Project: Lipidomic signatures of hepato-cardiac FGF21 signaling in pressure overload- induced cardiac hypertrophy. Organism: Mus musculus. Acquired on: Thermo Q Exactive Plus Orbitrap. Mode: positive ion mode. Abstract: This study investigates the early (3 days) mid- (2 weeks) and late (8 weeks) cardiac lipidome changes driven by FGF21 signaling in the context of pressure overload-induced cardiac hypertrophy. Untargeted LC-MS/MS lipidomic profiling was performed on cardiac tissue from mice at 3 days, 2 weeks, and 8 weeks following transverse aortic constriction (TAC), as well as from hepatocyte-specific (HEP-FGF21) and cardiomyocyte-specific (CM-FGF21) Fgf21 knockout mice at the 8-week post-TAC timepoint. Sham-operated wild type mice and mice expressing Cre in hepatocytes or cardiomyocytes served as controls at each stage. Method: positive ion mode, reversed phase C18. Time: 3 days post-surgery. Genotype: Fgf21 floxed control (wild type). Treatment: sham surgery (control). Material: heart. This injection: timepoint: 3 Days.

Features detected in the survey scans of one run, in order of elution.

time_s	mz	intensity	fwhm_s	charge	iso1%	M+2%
119	626.484	1.2e5	4	-	-	-
119	472.381	7.5e4	5	-	-	-
120	727.601	7.4e5	4	1	38	-
120	691.530	7.2e5	4	1	36	-
120	415.237	6.6e5	5	1	20	-
120	713.585	4.2e5	4	1	35	-
120	353.266	3.6e5	5	1	18	-
120	399.259	3.4e5	5	1	22	15
120	570.473	2.8e5	4	1	34	-
120	745.515	2.6e5	4	1	40	-
120	313.274	2.5e5	5	-	-	-
120	533.280	2.3e5	5	-	-	-
120	726.605	1.8e5	4	-	-	-
120	483.224	1.5e5	5	-	-	-
120	425.222	1.5e5	5	-	-	-
120	714.606	1.4e5	4	-	-	-
120	408.368	1.1e5	7	-	-	-
120	714.473	1.1e5	4	-	-	-
120	730.568	1.1e5	5	-	-	-
120	712.589	1.1e5	4	-	-	-
120	686.573	8.7e4	4	-	-	-
120	437.194	8.3e4	4	-	-	-
120	494.363	7.6e4	4	-	-	-
120	650.439	7.0e4	7	-	-	-
121	331.284	2.4e5	5	-	-	-
122	696.527	5.4e5	4	1	40	-
122	582.458	2.4e5	4	1	29	-
123	686.542	1.8e5	5	1	35	-
123	508.377	7.8e4	6	-	-	-
124	431.385	2.1e5	5	1	25	-
124	510.437	1.2e5	5	-	-	-
124	445.400	8.1e4	4	-	-	-
124	513.843	8.3e4	3	-	-	-
124	335.163	8.0e4	11	-	-	-
125	652.500	6.2e5	5	1	37	7
125	538.432	3.5e5	4	1	30	-
125	584.395	2.1e5	4	1	39	-
125	566.463	7.9e4	4	-	-	-
126	546.371	3.4e5	4	1	29	-
126	560.387	2.4e5	4	1	33	-
126	642.516	2.0e5	5	1	32	-
126	459.266	1.4e5	4	-	-	-
126	488.410	1.0e5	6	1	35	-
126	850.542	9.7e4	7	2	98	-
126	504.324	8.5e4	4	-	-	-
127	604.129	8.7e4	7	2	55	-
128	608.473	5.1e5	5	1	35	-
128	466.409	1.2e5	6	-	-	-
129	494.404	4.4e5	4	1	29	-
129	598.488	2.5e5	4	1	34	-
129	510.391	2.2e5	7	1	37	-
129	522.436	1.8e5	4	-	-	-
129	698.340	1.4e5	5	-	-	-
129	740.387	1.1e5	4	-	-	-
129	560.369	1.0e5	6	-	-	-
129	754.403	9.6e4	4	-	-	-
129	670.309	7.8e4	4	-	-	-
130	340.320	7.5e4	3	-	-	-
131	466.329	9.2e5	6	1	25	-
131	195.123	1.7e5	18	-	-	-
131	488.311	8.3e4	6	-	-	-
131	738.470	1.2e5	6	1	51	-
131	592.478	8.0e4	3	-	-	-
132	564.447	3.8e5	4	1	27	-
132	442.388	2.0e5	10	-	-	-
132	384.383	1.4e5	4	1	28	-
132	455.334	1.1e5	4	-	-	-
132	394.216	7.7e4	4	-	-	-
133	450.378	3.7e5	4	1	24	-
133	554.463	2.5e5	4	1	30	-
133	478.410	2.5e5	4	1	27	-
135	431.385	2.3e5	4	1	26	-
135	228.196	2.2e5	7	-	-	-
135	433.285	1.8e5	4	-	-	-
135	244.191	9.4e4	6	-	-	-
135	445.400	8.8e4	5	-	-	-
136	520.422	2.5e5	4	1	26	-
136	548.453	1.0e5	5	-	-	-
136	326.306	7.2e4	4	-	-	-
136	510.437	2.2e5	4	1	25	-
137	406.353	1.7e5	4	-	-	-
137	434.384	1.4e5	4	-	-	-
139	430.389	1.6e5	5	1	27	-
140	623.573	1.7e5	5	1	39	-
140	476.395	1.6e5	4	1	24	-
140	504.426	1.1e5	4	-	-	-
140	466.411	1.5e5	4	1	22	-
141	561.419	7.0e4	4	-	-	-
143	484.436	1.3e5	4	1	31	-
143	695.558	1.1e5	5	1	47	-
144	432.368	1.1e5	5	-	-	-
144	460.400	7.3e4	4	-	-	-
145	422.384	7.9e4	8	-	-	-
146	452.387	9.6e4	4	-	-	-
146	195.123	1.5e5	5	-	-	-
148	885.369	9.3e4	5	1	64	-
148	503.859	7.8e4	5	2	63	-
149	328.321	4.8e5	4	1	21	-
149	544.393	1.5e5	4	1	32	-
149	930.427	1.2e5	4	1	62	-
149	902.395	8.8e4	4	1	51	-
150	525.872	1.9e5	5	2	71	-
150	558.408	9.0e4	4	-	-	-
152	340.394	1.4e5	6	1	24	-
154	695.557	7.8e4	5	-	-	-
154	450.379	8.1e4	5	-	-	-
155	284.295	2.9e5	5	1	19	-
155	455.334	2.2e5	5	1	22	-
155	478.410	2.1e5	5	1	25	-
155	415.342	1.2e5	5	-	-	-
155	310.310	8.4e4	4	-	-	-
155	492.426	8.1e4	5	-	-	-
156	574.385	1.2e5	7	1	28	-
157	512.395	1.1e5	5	-	-	-
158	454.426	1.6e5	5	1	28	-
158	466.368	8.1e5	5	1	33	-
158	456.405	6.5e5	8	1	27	-
159	578.418	1.2e5	6	1	30	-
160	525.872	9.6e4	5	2	77	-
161	628.196	5.3e5	4	1	47	29
161	482.421	2.0e5	9	1	28	-
161	656.227	1.8e5	4	1	53	27
162	458.472	3.9e5	6	1	35	-
162	195.123	1.6e5	25	-	-	-
163	239.225	8.9e4	51	-	-	-
164	598.411	2.3e5	5	1	34	-
164	225.209	1.9e5	51	-	-	-
165	211.194	1.7e5	51	-	-	-
165	468.442	2.1e5	5	1	30	-
165	335.163	1.5e5	3	-	-	-
165	321.148	1.2e5	5	-	-	-
170	836.545	7.3e4	12	1	48	-
171	637.469	7.8e4	4	2	72	-
173	458.421	1.1e5	7	-	-	-
173	618.429	7.9e4	4	-	-	-
174	450.431	9.3e5	5	1	32	5
174	468.441	1.7e5	6	-	-	-
174	511.256	1.5e5	7	-	-	-
176	769.648	1.1e6	5	1	43	10
176	359.315	8.2e5	5	1	24	-
176	443.268	7.2e5	7	1	23	-
176	746.596	6.8e5	4	-	-	-
176	341.305	6.6e5	5	1	19	-
176	801.577	5.5e5	6	1	44	11
176	194.118	4.6e5	281	-	-	-
176	770.536	4.6e5	5	1	44	-
176	557.444	3.6e5	4	-	-	-
176	376.342	2.8e5	6	1	21	-
176	742.637	2.6e5	4	1	45	-
176	453.254	2.4e5	7	1	21	-
176	427.291	2.4e5	7	1	27	-
176	768.652	2.4e5	5	-	-	-
176	185.983	2.3e5	17	-	-	-
176	763.566	2.3e5	4	1	48	-
176	838.560	2.3e5	5	1	53	-
176	437.194	1.9e5	6	1	28	-
176	229.227	1.6e5	7	-	-	-
176	741.583	1.3e5	4	1	46	-
176	175.955	1.3e5	5	-	-	-
176	818.567	1.3e5	4	-	-	-
176	365.324	1.2e5	4	-	-	-
176	174.957	1.2e5	5	-	-	-
176	791.548	9.3e4	4	-	-	-
176	785.599	9.1e4	4	1	69	-
176	463.338	8.7e4	5	-	-	-
176	290.160	8.1e4	7	-	-	-
176	334.186	7.3e4	8	-	-	-
177	783.664	9.1e5	7	1	46	11
177	782.667	2.1e5	7	-	-	-
177	290.269	1.1e5	275	-	-	-
177	792.518	1.0e5	5	1	42	-
177	770.668	8.6e4	6	1	55	-
177	330.337	7.9e4	176	-	-	-
177	382.331	7.6e4	7	-	-	-
178	306.191	1.0e5	60	-	-	-
178	846.565	8.3e4	16	1	53	-
179	844.549	7.1e4	11	-	-	-
179	422.275	7.1e4	182	-	-	-
180	571.430	9.4e4	4	-	-	-
183	478.389	1.5e6	4	1	31	-
183	450.358	1.2e6	4	1	29	-
183	492.405	1.0e6	4	1	33	-
183	413.266	4.7e5	4	1	34	-
183	464.374	3.0e5	5	1	34	-
183	549.417	8.8e4	5	2	53	-
183	435.322	7.9e4	3	-	-	-
185	539.442	1.2e5	4	-	-	-
185	527.404	8.0e4	3	-	-	-
185	394.368	3.3e5	5	1	26	-
187	371.315	4.6e5	5	1	24	-
187	416.373	2.9e5	5	1	23	-
187	430.389	1.7e5	7	1	31	-
187	505.390	7.5e4	3	-	-	-
187	566.418	7.0e4	5	-	-	-
188	470.420	1.6e5	15	1	34	-
188	538.423	7.5e4	7	-	-	-
189	494.360	1.7e5	6	1	29	-
189	500.371	7.0e4	136	-	-	-
189	483.415	9.0e4	3	-	-	-
190	489.870	9.5e4	4	2	82	-
191	667.460	1.6e5	5	2	98	-
194	638.337	1.8e6	4	1	33	-
194	679.364	1.4e6	4	1	33	-
194	665.348	7.1e5	4	-	-	-
194	694.400	6.9e5	4	1	37	-
194	643.292	3.0e5	4	-	-	-
194	736.410	2.6e5	4	-	-	-
194	736.446	2.1e5	4	-	-	-
194	195.123	1.5e5	11	-	-	-
194	858.527	7.8e4	3	-	-	-
194	354.336	8.2e4	5	-	-	-
195	693.578	1.4e5	4	1	41	-
196	822.565	2.4e5	5	1	53	-
197	486.503	4.6e5	6	1	38	-
197	820.549	2.6e5	6	1	49	-
197	458.420	6.5e5	5	1	26	-
197	453.879	7.9e4	4	-	-	-
198	756.620	2.3e5	3	1	44	-
198	844.672	8.1e4	3	-	-	-
199	560.423	2.0e5	3	1	33	-
199	490.425	2.0e5	5	1	31	-
199	574.439	1.2e5	3	-	-	-
199	526.411	1.2e5	3	-	-	-
199	473.318	8.4e4	3	-	-	-
199	667.461	7.5e4	5	2	104	-
200	662.410	1.6e5	4	-	-	-
200	312.326	1.0e5	3	-	-	-
200	651.603	8.8e4	4	-	-	-
201	575.305	7.3e4	3	-	-	-
201	881.589	7.2e4	4	1	70	-
201	759.565	1.3e6	5	1	44	27
201	468.389	1.1e5	180	-	-	-
202	225.209	2.7e5	103	-	-	-
203	211.193	2.2e5	101	-	-	-
203	284.206	8.9e4	136	-	-	-
203	213.190	7.7e4	115	-	-	-
204	512.468	7.7e4	4	-	-	-
205	576.419	1.4e5	4	-	-	-
205	800.647	1.2e5	5	1	41	-
206	712.594	3.6e5	4	1	39	-
206	546.408	2.8e5	3	1	38	-
206	584.453	1.9e5	4	-	-	-
206	560.424	1.4e5	3	-	-	-
206	459.303	9.3e4	4	-	-	-
208	368.425	1.3e6	6	1	28	-
208	822.565	5.5e5	10	1	46	12
208	458.421	2.9e5	5	1	27	-
209	820.549	5.7e5	8	1	46	-
209	838.560	2.8e5	9	1	45	12
211	954.622	9.4e4	4	-	-	-
211	749.546	8.6e4	5	-	-	-
211	866.591	8.2e4	9	1	67	-
211	851.622	7.8e4	7	-	-	-
211	849.507	6.9e4	4	-	-	-
212	385.273	1.4e6	5	1	27	-
212	884.544	1.1e6	5	1	55	16
212	889.499	4.5e5	5	1	54	-
212	867.518	2.2e5	5	1	48	-
212	912.575	2.2e5	5	1	64	-
212	911.481	1.6e5	5	1	63	-
212	926.591	1.4e5	4	-	-	-
212	968.638	1.1e5	4	-	-	-
213	497.467	1.6e6	5	1	33	-
213	410.363	1.1e6	5	1	27	-
213	511.483	7.5e5	5	1	31	-
213	580.434	6.7e5	7	1	32	-
213	702.214	6.3e5	4	1	55	36
213	455.420	6.1e5	5	1	30	-
213	469.436	3.2e5	5	-	-	-
213	154.122	1.4e5	5	-	-	-
213	774.565	1.4e5	7	1	45	-
213	759.564	1.2e5	5	-	-	-
213	729.224	1.1e5	4	-	-	-
214	312.326	1.8e5	5	-	-	-
214	606.449	1.8e5	7	-	-	-
214	756.619	1.4e5	6	1	47	-
215	668.567	4.9e5	5	1	38	-
215	484.436	3.4e5	9	1	29	-
215	705.578	1.3e5	4	1	35	-
215	510.452	1.2e5	8	1	32	-
217	464.374	8.9e4	21	-	-	-
217	762.507	8.9e4	4	1	50	-
217	772.549	8.2e4	8	1	42	-
218	778.502	1.1e5	5	1	51	-
218	796.549	9.2e4	6	1	50	-
219	798.566	9.1e4	7	1	49	-
219	478.426	7.9e4	4	-	-	-
221	456.457	9.4e4	4	-	-	-
221	860.544	1.3e5	6	1	57	-
222	338.341	1.5e6	5	1	23	-
222	361.273	9.6e4	5	-	-	-
223	712.594	2.0e5	5	1	42	-
224	410.318	1.3e5	5	-	-	-
224	624.542	6.9e5	4	1	32	-
226	886.560	1.6e5	5	1	53	-
226	387.289	1.3e5	4	-	-	-
226	891.516	7.9e4	5	-	-	-
227	473.265	1.8e5	53	-	-	-
228	195.123	1.5e5	39	-	-	-
228	360.238	1.4e5	206	-	-	-
228	462.306	9.7e4	235	-	-	-
228	434.275	8.0e4	185	-	-	-
229	836.545	9.6e5	5	1	51	-
229	337.273	9.2e5	5	1	25	-
229	385.274	7.5e5	6	1	26	-
229	841.500	4.9e5	5	1	50	15
229	864.576	3.1e5	4	1	48	-
229	819.518	2.0e5	5	1	46	-
229	878.591	1.6e5	4	1	58	-
229	920.638	1.3e5	4	1	51	-
229	906.623	8.6e4	5	1	65	-
229	176.139	8.5e4	97	-	-	-
229	376.269	7.6e4	234	-	-	-
230	863.482	1.8e5	5	1	50	-
230	801.508	1.0e5	5	-	-	-
232	521.432	1.9e5	4	1	29	-
232	511.484	1.2e5	4	-	-	-
232	424.378	9.8e4	4	-	-	-
232	808.549	7.1e4	5	-	-	-
233	826.539	8.7e5	7	1	53	14
233	665.511	1.3e5	6	1	36	-
233	593.489	9.4e4	4	-	-	-
234	668.568	2.1e5	5	1	38	-
235	227.206	9.4e4	103	-	-	-
236	580.515	8.4e5	4	1	33	-
238	590.500	1.2e5	7	-	-	-
238	239.225	1.1e5	103	-	-	-
238	488.882	7.5e4	5	2	56	-
242	962.741	1.1e6	5	1	59	17
242	321.585	4.3e5	5	3	66	-
242	195.123	1.3e5	4	-	-	-
243	594.450	1.1e5	8	1	33	-
244	344.294	2.4e5	4	1	22	-
244	784.492	2.4e5	6	1	46	13
244	838.560	1.1e5	11	1	48	-
244	498.452	7.8e4	13	-	-	-
245	856.513	9.1e4	9	1	55	-
245	387.289	7.9e4	7	-	-	-
246	195.123	1.3e5	5	-	-	-
246	612.164	1.1e5	8	1	46	28
246	336.260	8.8e5	5	3	60	-
247	848.581	8.4e4	7	1	49	-
248	624.541	2.0e5	5	1	40	-
248	801.553	1.3e5	4	1	43	-
248	829.584	7.7e4	3	-	-	-
248	470.472	1.3e5	5	-	-	-
248	830.590	7.2e4	6	-	-	-
249	788.544	2.7e5	6	1	48	-
249	815.481	8.4e4	6	1	42	-
250	337.273	7.2e5	6	1	23	-
250	882.529	2.9e5	9	1	54	16
250	793.500	2.1e5	6	1	48	-
250	771.518	9.4e4	6	1	44	-
250	816.576	7.9e4	6	1	49	-
252	536.489	7.5e5	4	1	29	-
253	648.542	1.8e5	8	1	45	-
255	802.539	1.1e6	8	1	50	12
255	824.521	7.6e4	8	1	52	-
256	874.536	1.5e5	7	1	56	-
257	778.539	5.0e5	9	1	43	11
257	496.473	2.5e5	4	1	34	-
257	195.123	1.4e5	10	-	-	-
257	796.549	7.9e4	7	1	44	-
259	412.306	4.3e5	5	2	50	-
260	832.512	9.6e4	11	1	53	-
260	336.260	2.7e5	7	3	66	-
260	900.560	1.5e5	5	1	50	-
261	1006.766	1.5e6	6	1	63	20
261	623.503	1.9e5	6	1	38	-
261	905.515	1.0e5	6	1	47	-
261	597.488	7.9e4	5	-	-	-
263	850.596	2.4e5	13	1	51	15
263	737.603	3.1e5	5	1	39	11
263	848.579	2.5e5	10	1	49	-
263	369.305	1.8e5	5	2	40	-
263	752.522	1.5e5	9	1	40	-
263	195.123	1.4e5	12	-	-	-
264	340.320	4.6e5	5	1	24	-
264	866.591	1.6e5	21	1	48	-
264	836.543	7.6e4	6	-	-	-
265	787.596	2.4e5	5	1	48	31
266	580.514	1.4e5	5	1	35	-
266	858.528	7.9e4	12	-	-	-
266	823.605	1.3e6	5	1	50	13
266	693.541	4.0e5	5	1	40	-
266	330.227	6.9e4	253	-	-	-
267	850.535	1.0e6	7	1	50	8
267	412.305	7.1e5	5	2	47	-
267	514.534	6.1e5	8	1	37	7
267	935.513	1.4e5	7	1	50	-
268	776.232	3.1e5	5	1	61	47
268	706.583	1.9e5	9	-	-	-
268	803.243	9.2e4	3	-	-	-
268	886.607	8.2e4	5	1	56	-
269	599.504	4.6e5	5	1	36	-
269	618.465	3.4e5	5	1	38	-
269	424.487	3.4e5	127	-	-	-
269	876.560	2.6e5	5	1	55	-
269	859.533	1.4e5	6	1	46	-
269	502.316	1.0e5	197	-	-	-
